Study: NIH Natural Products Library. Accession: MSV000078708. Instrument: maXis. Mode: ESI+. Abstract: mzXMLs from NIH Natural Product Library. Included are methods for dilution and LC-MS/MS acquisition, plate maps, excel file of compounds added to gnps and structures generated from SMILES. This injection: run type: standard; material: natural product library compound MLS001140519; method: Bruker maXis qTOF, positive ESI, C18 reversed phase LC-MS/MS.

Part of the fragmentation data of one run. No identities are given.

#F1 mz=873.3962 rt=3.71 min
s (>50%)	489.245
m (15-50%)	160.801, 185.227, 372.413, 407.151, 491.225
w (<15%)	289.245, 295.082, 409.215, 423.137, 490.247, 491.265, 699.677, 704.746

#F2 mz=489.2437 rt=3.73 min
s (>50%)	489.238
m (15-50%)	121.067, 128.972, 158.904, 204.112, 283.100, 310.090, 318.871, 331.214, 382.988, 407.154, 418.067, 447.447, 482.215

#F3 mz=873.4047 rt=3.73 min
s (>50%)	489.249
m (15-50%)	689.742
w (<15%)	99.077, 340.860, 392.886, 423.124, 433.061, 469.171, 489.317, 490.232, 513.037, 567.212, 641.080, 716.220

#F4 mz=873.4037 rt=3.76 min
s (>50%)	489.249, 490.254
m (15-50%)	229.863, 408.164, 475.222, 478.947, 488.195, 489.010, 492.276, 533.289, 547.847, 616.660, 686.208, 735.713

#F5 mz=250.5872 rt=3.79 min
s (>50%)	145.042, 147.066, 174.098, 175.029, 181.044, 184.066, 194.038, 196.004, 198.045, 200.041, 202.065, 207.049, 212.071, 239.050

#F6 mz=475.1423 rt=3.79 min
s (>50%)	203.124, 374.001, 407.164
m (15-50%)	273.058, 329.239, 341.275, 382.665, 392.038, 408.162, 409.175, 409.203, 415.094, 423.100, 452.187

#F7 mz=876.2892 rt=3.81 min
s (>50%)	407.158
m (15-50%)	408.163, 489.248
w (<15%)	328.691, 361.381, 399.975, 406.309, 442.137, 465.943, 489.132, 490.248, 492.128, 592.080, 647.688

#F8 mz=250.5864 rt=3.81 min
s (>50%)	119.023, 146.067, 175.061, 184.042, 202.050, 209.004
m (15-50%)	111.022, 117.060, 142.076, 143.939, 188.033, 192.034, 195.003, 241.015

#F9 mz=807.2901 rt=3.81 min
s (>50%)	407.162, 423.132, 424.141
m (15-50%)	189.090, 218.745, 336.089, 425.145, 469.145, 504.123, 563.100, 567.824, 633.057, 791.129, 793.880

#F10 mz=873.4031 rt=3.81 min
s (>50%)	407.158, 489.247
m (15-50%)	490.247
w (<15%)	300.364, 390.326, 408.155, 412.131, 448.129, 486.119, 487.137, 487.311, 491.240, 510.075, 772.570

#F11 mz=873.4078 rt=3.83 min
s (>50%)	407.159, 489.243, 490.251
m (15-50%)	264.131, 282.197, 283.912, 310.914, 378.201, 408.165, 464.862, 490.194, 490.449, 495.265, 504.137

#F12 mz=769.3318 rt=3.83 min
s (>50%)	195.063, 381.136, 408.163, 640.798
m (15-50%)	135.004, 302.957, 378.178, 407.163, 423.125, 501.045, 540.099, 541.057, 617.813, 739.719

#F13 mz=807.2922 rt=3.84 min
s (>50%)	407.166
m (15-50%)	107.970, 191.000, 336.100, 366.926, 372.740, 381.152, 531.843, 537.715, 616.868, 639.771, 661.207, 664.696, 706.348

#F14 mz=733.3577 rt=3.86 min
s (>50%)	378.178
m (15-50%)	184.099, 206.926, 276.221, 375.118, 379.185, 420.856, 447.258, 491.234, 673.340, 710.369
w (<15%)	564.930, 645.725, 717.303

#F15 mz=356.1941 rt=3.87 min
s (>50%)	121.066
m (15-50%)	120.083
w (<15%)	103.059, 105.071, 105.864, 112.956, 119.078, 121.032, 121.975, 122.069, 122.087, 183.074, 191.117, 238.937

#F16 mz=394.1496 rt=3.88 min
s (>50%)	112.077, 121.067
m (15-50%)	102.037, 114.088, 120.081, 122.067, 133.025, 188.074, 191.116, 250.988, 375.195
w (<15%)	151.949, 326.080, 361.214

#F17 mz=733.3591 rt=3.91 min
s (>50%)	378.183, 379.182
m (15-50%)	107.967, 177.115, 243.099, 260.122, 318.942, 335.199, 354.929, 409.908, 418.210, 482.727, 543.277, 562.874

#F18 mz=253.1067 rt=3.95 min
s (>50%)	121.067
m (15-50%)	95.882, 97.991, 121.993, 132.922, 150.011, 150.034, 151.993, 153.009, 174.020, 185.059, 193.060, 195.046, 198.931

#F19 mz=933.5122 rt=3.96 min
s (>50%)	467.267, 468.272
m (15-50%)	121.067, 259.143, 330.180, 396.233, 489.247, 490.258
w (<15%)	262.084, 303.187, 397.228, 420.978, 469.267, 471.291

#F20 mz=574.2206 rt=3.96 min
s (>50%)	489.252
m (15-50%)	123.074, 203.022, 219.140, 246.037, 358.783, 374.021, 399.832, 407.132, 452.188, 491.239, 506.199, 568.190, 572.258

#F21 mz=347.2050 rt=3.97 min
s (>50%)	112.077, 120.083
m (15-50%)	98.875, 102.081, 113.081, 146.097, 160.055, 165.100, 166.833, 173.063, 183.109, 230.135, 259.146, 276.167

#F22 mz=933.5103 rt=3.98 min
s (>50%)	121.066, 489.247
m (15-50%)	158.959, 284.962, 292.092, 332.124, 467.131, 489.040, 489.291, 490.250, 599.986, 639.203, 690.820, 755.747

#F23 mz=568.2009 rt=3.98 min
s (>50%)	121.068, 195.051, 505.218
m (15-50%)	106.067, 107.969, 208.033, 208.084, 236.063, 244.034, 312.327, 390.079, 462.154, 463.263, 506.226

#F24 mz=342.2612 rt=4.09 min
s (>50%)	115.059, 117.068, 173.059, 201.061, 203.075, 286.897
m (15-50%)	121.023, 141.072, 145.107, 160.899, 191.069, 231.186, 268.010, 272.134

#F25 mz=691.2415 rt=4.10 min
s (>50%)	272.120, 300.124
m (15-50%)	134.014, 157.070, 203.064, 233.072, 293.028, 302.136, 346.138, 347.126, 368.105, 369.121, 369.699, 640.022

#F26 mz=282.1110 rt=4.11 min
s (>50%)	176.069
m (15-50%)	172.939, 173.044, 194.976, 203.073, 217.898, 227.011, 273.107
w (<15%)	121.069

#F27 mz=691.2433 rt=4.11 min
s (>50%)	272.130, 346.129, 390.097
m (15-50%)	203.082, 231.068, 292.075, 293.928, 296.983, 300.105, 300.130, 364.691, 390.184, 420.080, 545.194

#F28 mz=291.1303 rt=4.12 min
s (>50%)	146.969, 176.072, 185.071, 202.090, 273.110, 282.117
m (15-50%)	128.054, 139.025, 154.079, 155.103, 167.049, 167.070, 183.047, 270.122

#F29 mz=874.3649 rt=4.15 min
s (>50%)	529.245
m (15-50%)	390.093, 530.253
w (<15%)	290.150, 391.095, 409.057, 420.015, 527.221, 529.064, 551.224, 612.747, 637.829, 716.119, 758.210

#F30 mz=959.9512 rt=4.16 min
s (>50%)	390.099, 529.248
m (15-50%)	126.104, 262.155, 265.164, 391.070, 402.080, 420.170, 502.119, 530.265, 547.228, 552.253, 771.067, 817.733
